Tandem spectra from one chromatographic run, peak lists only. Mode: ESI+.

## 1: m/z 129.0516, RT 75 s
mz: 84.0424 95.9190 129.0523
Abundance: 27 40 100

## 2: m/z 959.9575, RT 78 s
mz: 249.0574 281.1281 359.0244 429.9688 441.3376 497.2720 549.9684 637.9183 957.9858 959.9496
Abundance: 38 30 27 38 30 31 49 29 84 100

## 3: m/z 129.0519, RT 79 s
mz: 74.9744 94.0744 129.0535
Abundance: 30 30 100

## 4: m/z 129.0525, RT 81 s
mz: 88.1154 89.0603 111.0855 129.0508
Abundance: 44 8 42 100

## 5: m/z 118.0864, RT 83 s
mz: 100.8802 118.0861
Abundance: 23 100

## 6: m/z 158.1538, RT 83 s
mz: 97.0281 102.0939 104.0312 139.9913 140.0502 141.0894 141.1226 143.1086 153.0595 158.1559
Abundance: 18 23 23 20 18 25 17 15 12 100

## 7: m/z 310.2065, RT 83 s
mz: 175.0388 180.0716 205.1881 207.1148 218.1790 220.9242 237.1482 249.1854 265.1768 305.2846
Abundance: 87 84 78 100 73 87 87 79 71 89

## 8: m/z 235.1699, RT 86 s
mz: 86.9902 101.0561 156.0824 174.0777 179.1096 209.1455 217.1293 218.1000 219.1434 235.1716
Abundance: 23 21 16 23 53 22 24 17 16 100

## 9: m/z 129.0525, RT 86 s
mz: 111.0417 129.0522
Abundance: 34 100

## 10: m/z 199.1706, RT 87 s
mz: 111.1167 112.1177 137.8452 141.9623 171.0535 175.0809 181.0857 183.1042 194.0057 199.1726
Abundance: 100 32 20 27 26 37 37 35 28 78

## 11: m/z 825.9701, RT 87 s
mz: 149.9691 245.9380 275.8931 276.9177 339.9137 469.9260 539.9310 561.9116 711.5950 825.9718
Abundance: 34 38 52 35 35 47 38 37 35 100

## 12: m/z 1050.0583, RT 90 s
mz: 114.1033 117.9390 124.0925 129.0525 130.0604 207.0689 249.0667 461.7777 660.9372 856.4874
Abundance: 21 11 14 100 13 12 15 13 12 12

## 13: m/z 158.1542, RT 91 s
mz: 90.9785 97.0613 102.0915 115.9762 123.0759 132.0809 139.0778 158.1558
Abundance: 15 21 43 24 17 39 20 100

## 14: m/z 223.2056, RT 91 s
mz: 83.0909 120.0783 125.0933 131.1071 139.1177 149.0242 166.0778 177.0540 177.1029 223.2026
Abundance: 50 90 70 61 45 86 100 53 56 98

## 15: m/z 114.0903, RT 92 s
mz: 94.9034 114.0922
Abundance: 9 100

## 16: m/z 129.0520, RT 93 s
mz: 84.9605 87.0085 88.9496 98.0155 129.0539
Abundance: 43 41 31 45 100

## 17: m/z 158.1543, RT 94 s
mz: 79.0175 96.9770 99.0415 101.0617 117.9626 123.0801 126.0286 130.1481 132.0715 158.1503
Abundance: 37 34 42 30 34 28 34 33 34 100

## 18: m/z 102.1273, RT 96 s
mz: 88.0220 100.0292 102.1277
Abundance: 37 37 100

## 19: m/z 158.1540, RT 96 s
mz: 97.0573 102.0920 106.9899 133.1269 141.0941 141.9526 158.1539
Abundance: 25 29 15 23 32 20 100

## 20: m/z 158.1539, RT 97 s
mz: 82.1134 99.0436 102.0937 120.9852 123.0428 139.0801 140.9596 141.0942 146.0870 158.1557
Abundance: 22 30 25 27 19 17 20 21 14 100

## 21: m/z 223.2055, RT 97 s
mz: 149.0246 149.0428 153.1269 165.1230 169.0959 177.0538 195.1340 197.1050 203.1541 205.2079
Abundance: 49 29 37 37 20 100 28 29 29 27

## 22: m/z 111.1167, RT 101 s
mz: 97.0339 111.1178
Abundance: 32 100

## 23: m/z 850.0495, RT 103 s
mz: 359.9563 368.9874 403.0690 499.0906 523.9535 524.0021 585.1517 675.9922 807.9881 850.0561
Abundance: 42 40 48 45 50 50 40 48 100 65

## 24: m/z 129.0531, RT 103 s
mz: 110.1008 129.0506
Abundance: 37 100

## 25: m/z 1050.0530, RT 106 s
mz: 107.0292 129.0512 132.1090 247.9357 304.8300 687.4940 767.5006 876.4950 922.0060 961.0120
Abundance: 20 100 24 21 23 25 17 17 19 26

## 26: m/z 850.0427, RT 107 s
mz: 245.9365 291.9433 563.9770 675.9540 675.9957 700.8712 804.6744 808.0146 809.0076 847.9578
Abundance: 29 28 90 30 31 34 38 100 42 30

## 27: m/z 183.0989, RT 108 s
mz: 79.0513 105.0375 117.9500 138.0974 155.1054 156.1346 159.9710 160.9681 167.1039 183.1012
Abundance: 43 57 45 43 54 42 49 42 44 100

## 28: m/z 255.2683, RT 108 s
mz: 83.0863 93.0649 97.1037 111.0752 125.0490 157.1198 191.1808 209.0363 219.1817 221.0752
Abundance: 100 64 77 74 61 62 67 69 74 83

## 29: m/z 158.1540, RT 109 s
mz: 79.0176 93.0667 102.0877 111.0478 117.0813 123.0362 141.0965 158.1542
Abundance: 25 20 18 24 20 29 23 100

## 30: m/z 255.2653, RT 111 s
mz: 85.1071 97.1028 129.0211 163.0957 197.0546 219.2045 220.0294 239.1466 239.1987 255.2657
Abundance: 71 61 64 60 69 58 67 76 51 100

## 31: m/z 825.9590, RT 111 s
mz: 247.8849 275.9122 341.9132 376.8876 388.9777 559.9326 581.9240 713.0575 822.0142 825.9606
Abundance: 39 26 35 28 35 28 31 26 27 100

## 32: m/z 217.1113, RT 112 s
mz: 84.9549 97.0651 97.1003 150.0174 158.0026 159.1517 184.0383 184.1084 198.1416 212.9599
Abundance: 73 98 77 36 86 56 100 27 56 88

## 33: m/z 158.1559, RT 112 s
mz: 89.9348 102.0917 110.0736 113.0997 129.0822 142.0805 158.1525
Abundance: 45 52 47 48 34 37 100

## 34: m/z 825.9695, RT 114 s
mz: 187.0526 263.9111 301.1549 337.9409 339.9245 431.9374 463.0219 535.2018 693.9550 825.9581
Abundance: 33 26 27 28 27 36 35 31 26 100

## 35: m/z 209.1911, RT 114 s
mz: 99.0397 107.0703 141.0612 149.0599 165.1232 179.9036 191.1009 191.1449 197.1248 209.1929
Abundance: 21 40 27 21 22 27 22 28 28 100

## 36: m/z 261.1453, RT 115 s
mz: 97.0653 130.0532 132.1001 132.1198 143.1063 147.1174 159.0969 171.1367 207.0490 245.1389
Abundance: 81 100 85 81 92 84 88 81 84 92

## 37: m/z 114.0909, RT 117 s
mz: 87.0382 114.0882
Abundance: 23 100

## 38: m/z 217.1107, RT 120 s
mz: 97.0633 118.0837 121.1078 165.0883 173.0691 174.9861 181.1563 182.0939 183.0988 217.1077
Abundance: 31 39 29 32 41 34 28 36 36 100

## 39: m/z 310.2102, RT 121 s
mz: 97.0632 121.0705 136.0744 139.0730 147.0400 159.1167 209.1364 234.8255 293.1117 293.1461
Abundance: 23 20 21 29 21 24 21 27 100 31

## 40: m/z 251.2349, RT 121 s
mz: 101.0538 127.1493 159.0716 193.0816 197.1217 209.0415 211.2201 217.1580 232.0858 251.2383
Abundance: 35 50 50 43 37 59 49 34 60 100

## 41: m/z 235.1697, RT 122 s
mz: 97.0631 135.0839 170.9104 177.0936 179.1142 199.0969 200.9615 210.9546 219.2079 235.1673
Abundance: 20 20 27 20 27 20 24 25 21 100

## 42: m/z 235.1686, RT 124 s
mz: 146.0487 152.1044 179.0670 179.1048 181.0867 181.1242 217.1612 218.1178 230.1549 235.1679
Abundance: 28 27 23 24 24 30 29 28 32 100

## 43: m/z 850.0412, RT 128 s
mz: 201.0657 209.0877 268.9795 564.2130 614.5626 675.9996 807.9968 808.9938 845.3477 850.0380
Abundance: 22 21 23 20 26 23 100 38 22 24

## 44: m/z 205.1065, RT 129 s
mz: 95.0842 119.0903 138.0434 149.0234 149.0695 151.0709 159.1127 163.1162 187.0954 187.9752
Abundance: 100 43 61 56 55 54 53 60 61 41

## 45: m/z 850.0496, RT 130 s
mz: 250.9148 299.0608 305.9724 341.9614 440.0186 613.5475 647.2100 676.0271 807.9958 808.9760
Abundance: 27 26 34 33 27 29 26 25 100 24

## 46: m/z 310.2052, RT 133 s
mz: 101.0578 159.0891 175.0517 183.0958 183.1200 184.1086 221.1486 265.1782 291.2433 293.1728
Abundance: 100 80 68 83 69 71 67 92 61 71

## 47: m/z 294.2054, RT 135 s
mz: 115.0722 136.0733 146.9219 155.1446 165.1664 175.1043 185.0809 235.1759 276.9800 280.0688
Abundance: 53 100 56 60 48 57 54 50 68 51

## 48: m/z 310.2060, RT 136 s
mz: 85.0961 105.0657 111.0372 111.1147 160.1012 190.9550 265.1781 271.2696 281.1144 289.1876
Abundance: 73 80 83 72 100 80 78 69 73 72

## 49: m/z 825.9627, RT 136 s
mz: 265.8876 352.1490 375.0493 523.3651 537.2404 561.9152 605.1363 799.3129 822.0148 825.9709
Abundance: 34 35 30 36 41 34 32 31 43 100

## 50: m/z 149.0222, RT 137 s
mz: 122.0194 131.0341 137.9756 149.0215
Abundance: 32 38 47 100

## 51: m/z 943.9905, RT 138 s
mz: 227.0467 280.1486 397.0688 418.7112 427.0219 446.8122 471.1072 574.3246 818.3882 943.9810
Abundance: 58 44 42 59 42 41 50 46 42 100

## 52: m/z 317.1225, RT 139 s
mz: 113.0616 115.0402 158.0502 170.0640 194.0640 197.0825 209.0848 259.1495 273.0668 281.1011
Abundance: 57 57 57 58 56 98 100 55 55 71

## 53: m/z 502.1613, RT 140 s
mz: 151.0712 195.0895 245.0575 246.1947 309.2045 317.0769 429.0701 470.2484 480.3333 502.1603
Abundance: 18 15 16 20 17 28 17 16 16 100

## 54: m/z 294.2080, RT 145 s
mz: 113.0574 161.0938 175.1148 189.0970 192.1050 203.1068 221.1250 222.1205 257.0704 283.0844
Abundance: 37 55 34 36 39 83 52 100 36 35

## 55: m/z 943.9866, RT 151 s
mz: 221.1135 345.1307 360.9709 444.3331 526.0255 557.1669 605.1669 664.8123 884.5054 943.9856
Abundance: 31 38 31 31 28 30 28 31 34 100

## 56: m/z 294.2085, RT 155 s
mz: 107.0846 162.0972 165.0577 167.1087 175.1202 183.1712 203.1145 221.1182 259.0761 275.0679
Abundance: 27 26 37 26 29 28 43 100 31 25

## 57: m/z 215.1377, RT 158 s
mz: 92.0033 97.0651 107.0803 113.0847 125.9862 153.1207 155.1321 181.1078 193.0676 196.1041
Abundance: 90 63 77 69 54 65 85 100 82 58

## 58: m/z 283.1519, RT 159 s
mz: 107.0865 136.0813 140.1299 179.0245 203.0661 203.1115 207.0972 265.1327 265.1619 283.1480
Abundance: 34 31 34 30 34 31 31 31 38 100

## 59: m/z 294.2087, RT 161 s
mz: 131.0819 157.0222 160.0659 161.0973 166.0894 221.1064 234.0644 237.1096 277.1186 277.1688
Abundance: 23 24 25 25 73 33 25 41 100 24

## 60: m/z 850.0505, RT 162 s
mz: 161.0962 173.9879 243.9538 247.9600 284.0717 675.7884 675.9685 808.0079 836.2616 850.0483
Abundance: 29 25 29 25 27 25 40 100 24 25

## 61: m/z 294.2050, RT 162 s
mz: 120.0801 166.0832 186.0947 203.1050 209.1273 231.1219 232.1147 277.1206 277.1800 294.2043
Abundance: 88 92 38 54 36 58 38 100 43 56

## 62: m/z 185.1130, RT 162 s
mz: 95.0466 107.0844 114.9591 123.0360 134.0689 139.1151 153.0494 163.9218 167.0974 170.0950
Abundance: 89 76 67 56 99 74 100 76 92 51

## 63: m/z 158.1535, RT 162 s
mz: 82.0754 86.0971 95.0834 100.0351 102.0855 112.0786 141.9264 158.1570
Abundance: 30 33 39 36 13 13 19 100

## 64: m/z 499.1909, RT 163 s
mz: 137.0570 199.0633 260.1711 281.1275 299.0775 385.2502 386.2302 404.2388 453.1499 499.1970
Abundance: 99 42 52 42 50 45 59 44 42 100

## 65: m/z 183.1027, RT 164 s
mz: 84.9733 123.0430 123.0802 140.0394 141.9548 155.0679 160.0660 165.0846 165.1689 169.0648
Abundance: 73 41 68 52 41 100 46 48 54 62

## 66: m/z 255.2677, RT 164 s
mz: 95.0815 117.1157 150.1978 163.0743 180.0341 205.0085 217.0438 219.1331 236.0884 237.1587
Abundance: 62 60 61 61 87 60 70 100 58 65

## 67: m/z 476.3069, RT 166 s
mz: 89.0585 100.0314 133.0845 171.1186 221.1402 391.1068 438.1752 459.2845 460.2863 476.3115
Abundance: 60 39 65 47 42 41 59 100 44 57

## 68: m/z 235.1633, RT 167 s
mz: 125.1007 143.1082 171.0198 177.0885 191.0955 191.1203 192.1770 217.1453 217.1702 235.1641
Abundance: 60 35 31 29 32 40 33 100 44 43

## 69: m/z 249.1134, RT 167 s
mz: 131.0889 134.0668 187.0816 188.0816 191.0595 193.0851 203.0712 204.0835 218.0761 249.1151
Abundance: 22 19 19 23 20 31 21 31 20 100

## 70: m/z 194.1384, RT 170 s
mz: 107.0722 131.0888 134.0897 147.0785 147.1195 175.0832 176.0737 177.0979 177.1177 179.0857
Abundance: 52 59 55 55 100 39 70 89 80 56

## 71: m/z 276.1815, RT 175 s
mz: 109.0687 110.1009 221.1173 225.1430 228.0576 236.0765 241.0599 241.1445 258.0853 263.0785
Abundance: 55 65 65 53 57 54 64 57 100 53

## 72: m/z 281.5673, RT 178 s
mz: 93.0706 135.0816 139.0474 149.0260 181.0584 237.0305 263.1484 264.1457 270.0469 279.0563
Abundance: 37 40 52 39 44 36 81 53 39 100

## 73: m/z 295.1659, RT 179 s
mz: 85.0650 95.0661 121.0422 121.0619 125.0977 139.0513 164.8703 221.1118 242.1598 295.1654
Abundance: 18 21 24 21 18 56 21 21 22 100

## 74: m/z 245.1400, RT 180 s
mz: 97.0983 135.0377 147.0233 165.0976 183.1122 189.1096 201.1842 227.1333 237.8728 245.1436
Abundance: 20 19 22 21 29 25 27 24 20 100

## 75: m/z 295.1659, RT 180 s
mz: 132.0764 137.0946 139.0498 149.0259 161.0941 165.0542 203.1175 221.1165 276.1539 295.1635
Abundance: 62 56 57 55 64 70 55 62 61 100

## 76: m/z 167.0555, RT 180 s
mz: 109.0645 130.9615 131.0708 144.9528 148.1100 149.0426 149.0793 151.0348 151.0942 167.0534
Abundance: 36 37 26 26 38 100 32 31 82 36

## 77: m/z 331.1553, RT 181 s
mz: 119.0866 145.1180 148.9604 149.0612 168.0817 254.1024 260.1172 277.1313 278.1529 295.1414
Abundance: 58 55 56 100 61 90 73 84 58 90

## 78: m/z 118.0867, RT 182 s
mz: 99.0060 118.0863
Abundance: 9 100

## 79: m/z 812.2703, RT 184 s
mz: 92.0529 181.0463 182.0473 226.0533 285.9076 343.1000 344.0995 362.1837 533.1795 721.5609
Abundance: 42 100 42 41 41 52 49 42 41 42

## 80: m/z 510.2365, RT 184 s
mz: 177.1542 181.0510 181.0892 182.0519 189.0915 203.1314 213.0935 267.1583 268.1505 463.1846
Abundance: 16 100 17 17 16 17 19 73 17 30

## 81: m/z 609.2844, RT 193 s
mz: 162.0845 167.0959 233.0769 247.0971 256.1661 266.1244 305.1384 419.1427 421.1828 576.0555
Abundance: 31 32 100 44 28 28 29 30 48 34

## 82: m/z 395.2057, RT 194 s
mz: 88.0519 95.0506 124.9465 150.0639 161.0611 227.2116 289.0627 290.1384 345.2003 395.2037
Abundance: 30 44 31 35 50 27 29 42 28 100

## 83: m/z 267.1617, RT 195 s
mz: 111.0751 121.1078 175.1098 193.1371 209.1191 210.1440 214.1339 233.0713 249.1436 267.1618
Abundance: 52 71 46 50 64 56 47 50 46 100

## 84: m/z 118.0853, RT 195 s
mz: 102.0536 118.0859
Abundance: 13 100

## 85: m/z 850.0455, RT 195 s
mz: 191.0788 211.0759 251.1322 648.0400 675.9930 733.8689 739.2424 807.9903 809.0096 850.0347
Abundance: 25 23 22 21 28 25 21 100 25 40

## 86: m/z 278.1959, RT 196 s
mz: 149.0239 160.0762 161.0990 169.1063 217.1113 221.1191 222.1254 223.2586 257.1216 261.1987
Abundance: 100 24 23 25 28 25 33 36 26 33

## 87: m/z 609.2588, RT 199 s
mz: 223.0747 279.1401 282.1457 291.1328 295.1651 297.1459 326.1898 349.1918 406.1887 603.3098
Abundance: 47 100 56 48 50 90 50 57 51 57

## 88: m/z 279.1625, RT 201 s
mz: 81.0755 82.9460 117.0900 145.0461 149.0208 167.0311 183.1444 229.0914 233.1389 267.0868
Abundance: 25 28 24 24 100 22 22 24 24 33

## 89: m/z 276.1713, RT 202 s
mz: 95.0591 96.0649 150.1247 178.0683 179.1079 183.1388 229.9978 232.1774 233.1925 257.1054
Abundance: 42 33 36 33 47 63 33 100 44 35

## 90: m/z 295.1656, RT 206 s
mz: 109.0978 121.0432 161.0989 175.1135 221.1199 252.1190 277.1598 278.1646 279.1813 295.1645
Abundance: 28 25 35 25 61 25 100 28 26 63

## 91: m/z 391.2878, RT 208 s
mz: 139.9654 147.0450 149.0243 157.9879 167.0857 181.0413 182.0859 202.0818 221.0927 334.1072
Abundance: 29 33 100 29 41 36 36 33 30 29

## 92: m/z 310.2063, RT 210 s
mz: 135.1244 137.0922 159.0671 181.0867 209.1135 246.9316 260.7394 273.1689 291.2231 310.2103
Abundance: 94 81 100 84 79 80 94 84 93 95

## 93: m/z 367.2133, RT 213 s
mz: 117.0900 211.0036 233.1623 259.1177 309.1940 326.0209 332.1913 333.2973 351.3179 367.2090
Abundance: 56 48 56 41 75 41 46 49 43 100

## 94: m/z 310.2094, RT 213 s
mz: 135.0538 165.1308 169.0779 181.1241 195.1758 207.0889 237.8880 280.1788 293.1362 310.2139
Abundance: 86 81 87 84 96 88 87 91 100 87

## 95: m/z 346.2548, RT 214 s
mz: 111.1211 133.0605 145.1012 155.0680 177.9332 187.1177 189.1327 251.0818 293.2009 311.1917
Abundance: 67 56 57 57 53 58 50 50 48 100

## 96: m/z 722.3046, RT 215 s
mz: 129.1117 179.8503 181.0501 182.0571 271.0997 325.1001 343.1039 372.1679 398.1992 403.1253
Abundance: 21 21 100 36 21 30 84 20 21 22

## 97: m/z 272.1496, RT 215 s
mz: 95.0875 123.0826 139.0755 149.0613 150.0615 155.0730 213.1605 235.0818 239.1623 255.1251
Abundance: 39 35 40 100 35 38 38 39 35 35

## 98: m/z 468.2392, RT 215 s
mz: 89.0566 140.0618 194.0887 217.1034 249.7449 251.1323 309.1207 345.1378 412.2568 465.2439
Abundance: 94 90 96 86 92 86 89 85 90 100

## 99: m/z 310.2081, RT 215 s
mz: 78.9470 165.0950 165.1206 169.1322 211.1626 235.2433 265.1461 293.1870 295.1479 310.2090
Abundance: 100 71 66 75 79 62 61 61 61 78

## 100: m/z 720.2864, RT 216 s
mz: 107.0497 181.0499 189.1219 219.1049 325.1001 331.1533 343.1035 423.2245 433.2357 673.2419
Abundance: 14 100 16 15 20 26 21 13 14 14

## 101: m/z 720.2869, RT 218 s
mz: 163.1165 181.0493 281.0717 298.9238 365.1756 413.2548 459.2528 521.2311 625.0803 667.2084
Abundance: 60 100 66 58 54 57 64 72 54 64

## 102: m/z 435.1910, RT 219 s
mz: 102.1200 149.0260 181.0869 181.1137 215.1418 219.1021 276.2037 305.1251 351.6911 433.2279
Abundance: 75 63 62 65 64 64 71 70 88 100

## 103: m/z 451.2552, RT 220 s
mz: 95.0875 151.0764 191.1367 241.1093 245.1420 246.1328 267.1700 270.8544 389.2533 442.7213
Abundance: 73 90 73 78 100 91 85 73 86 86

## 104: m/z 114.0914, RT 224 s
mz: 88.1603 90.6906 97.0614 114.0894
Abundance: 30 29 31 100

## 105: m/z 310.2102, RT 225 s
mz: 123.0803 151.9915 209.1135 211.1567 230.0673 237.0915 247.0659 251.1763 275.1966 308.0520
Abundance: 64 78 64 65 64 64 100 79 66 76

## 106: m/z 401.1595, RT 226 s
mz: 183.0959 323.1806 330.1151 349.2065 352.9144 383.1533 384.1682 385.1707 399.1894 401.1640
Abundance: 54 58 100 92 60 88 63 61 57 83

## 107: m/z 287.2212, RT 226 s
mz: 111.1180 172.1262 199.1688 215.1444 216.1399 223.1517 242.9957 251.1762 269.1392 270.1479
Abundance: 100 48 89 43 48 39 61 46 43 38

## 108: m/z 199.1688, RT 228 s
mz: 107.0435 111.1166 111.9526 113.0575 135.1139 138.9888 141.9504 155.0829 181.1402 199.1653
Abundance: 39 100 18 40 37 36 34 57 30 81

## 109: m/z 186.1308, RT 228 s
mz: 127.0990 145.1048 151.0812 162.0036 163.1153 164.1194 169.0805 169.1115 169.9579 181.1272
Abundance: 43 31 33 40 100 36 50 42 19 61

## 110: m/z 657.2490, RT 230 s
mz: 139.0779 181.0494 182.0592 199.0616 268.1652 321.1043 325.0970 343.0941 363.1610 641.9113
Abundance: 30 100 37 30 32 27 44 42 28 27

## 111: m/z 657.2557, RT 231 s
mz: 181.0476 184.0703 233.0867 241.0755 263.0884 333.0764 485.2659 608.1342 630.0054 655.3411
Abundance: 100 46 38 42 38 32 34 32 46 35

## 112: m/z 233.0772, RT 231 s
mz: 95.0817 155.1053 173.0797 179.1127 196.0824 197.1249 199.0836 199.1312 217.0999 233.0755
Abundance: 41 49 39 34 30 34 31 29 38 100

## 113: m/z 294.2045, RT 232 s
mz: 115.1086 149.0283 157.0520 163.1112 175.1071 188.8622 203.1004 221.1126 231.1421 279.1882
Abundance: 50 63 56 55 48 52 58 100 77 57

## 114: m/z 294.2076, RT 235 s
mz: 123.0845 169.1034 175.1147 186.1261 209.1095 221.1117 225.1185 231.1658 237.1119 275.1763
Abundance: 56 61 59 59 53 100 50 52 60 54

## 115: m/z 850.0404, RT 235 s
mz: 227.9175 295.1028 373.0996 491.8420 493.2715 497.0758 655.2242 699.4222 807.9917 821.5069
Abundance: 47 46 44 47 57 50 49 48 100 44

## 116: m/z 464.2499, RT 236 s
mz: 135.1298 139.0518 140.0828 231.1265 241.1027 267.1205 267.1465 272.9976 327.1196 381.1797
Abundance: 59 100 52 43 42 41 42 54 42 55

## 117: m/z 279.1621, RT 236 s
mz: 91.0523 117.0854 149.0240 189.1433 193.0234 200.0799 218.1051 224.0937 238.1023 243.0294
Abundance: 57 49 100 43 44 49 45 48 48 49

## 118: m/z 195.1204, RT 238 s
mz: 89.0584 91.0524 97.0691 108.9980 133.0834 136.0443 165.0591 171.9566 179.0937 188.0815
Abundance: 82 78 71 69 100 62 81 57 57 67

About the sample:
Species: Homo sapiens
MS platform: maXis
Study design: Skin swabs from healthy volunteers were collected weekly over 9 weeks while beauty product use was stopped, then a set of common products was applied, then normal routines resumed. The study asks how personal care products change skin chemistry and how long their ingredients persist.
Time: week 3.5
Clinical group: healthy
Material: skin swab, Foot
Method: C18 positive ESI, maXis Q-TOF
Treatment: no beauty products
Title: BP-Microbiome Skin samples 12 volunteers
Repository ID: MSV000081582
